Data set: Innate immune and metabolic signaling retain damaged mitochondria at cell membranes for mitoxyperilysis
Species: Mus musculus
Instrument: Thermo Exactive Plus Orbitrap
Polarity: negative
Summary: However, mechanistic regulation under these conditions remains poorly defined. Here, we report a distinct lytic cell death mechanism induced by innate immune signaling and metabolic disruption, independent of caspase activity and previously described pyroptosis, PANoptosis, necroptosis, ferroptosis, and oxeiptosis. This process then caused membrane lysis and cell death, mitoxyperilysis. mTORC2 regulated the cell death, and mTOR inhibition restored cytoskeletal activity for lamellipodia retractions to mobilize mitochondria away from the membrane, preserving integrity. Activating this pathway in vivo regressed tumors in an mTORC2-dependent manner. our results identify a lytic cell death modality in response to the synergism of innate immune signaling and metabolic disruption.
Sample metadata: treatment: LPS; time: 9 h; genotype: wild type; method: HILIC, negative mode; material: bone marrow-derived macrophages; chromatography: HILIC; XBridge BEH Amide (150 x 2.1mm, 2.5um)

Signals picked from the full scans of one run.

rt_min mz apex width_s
5.23 101.0607 1.6e6 14
5.23 269.1391 1.6e6 9
5.23 187.0974 1.5e6 7
5.23 455.2410 1.4e6 9
5.23 185.0818 1.3e6 7
5.23 179.0349 1.3e6 9
5.27 94.9808 3.2e7 9
5.27 297.1342 1.5e7 7
5.27 255.2327 1.2e7 9
5.27 87.0085 8.3e6 9
5.27 169.9917 7.9e6 7
5.27 116.9286 6.4e6 30
5.27 73.0291 3.8e6 14
5.27 283.2639 3.6e6 11
5.27 333.1105 2.7e6 7
5.27 103.0400 1.7e6 14
5.27 463.2646 1.6e6 7
5.27 87.0449 1.5e6 14
5.27 307.1119 1.5e6 9
5.27 200.9862 1.4e6 11
5.30 131.0349 9.6e6 19
5.30 131.0713 7.3e6 9
5.30 869.5595 1.7e6 7
5.34 129.0193 8.6e8 19
5.34 85.0292 6.6e8 19
5.34 885.5536 4.4e7 9
5.34 86.0326 2.9e7 19
5.34 883.5380 2.5e7 7
5.34 861.5542 1.6e7 9
5.34 857.5229 1.1e7 9
5.34 859.5397 5.1e6 9
5.34 881.5223 2.2e6 9
5.34 835.5367 1.8e6 16
5.34 833.5209 1.7e6 16
5.34 871.5386 1.5e6 9
5.42 141.0169 1.5e6 26
5.46 132.8678 2.2e6 33
5.58 281.0277 7.6e6 22
5.66 123.9021 3.3e6 36
5.70 213.9968 1.5e6 19
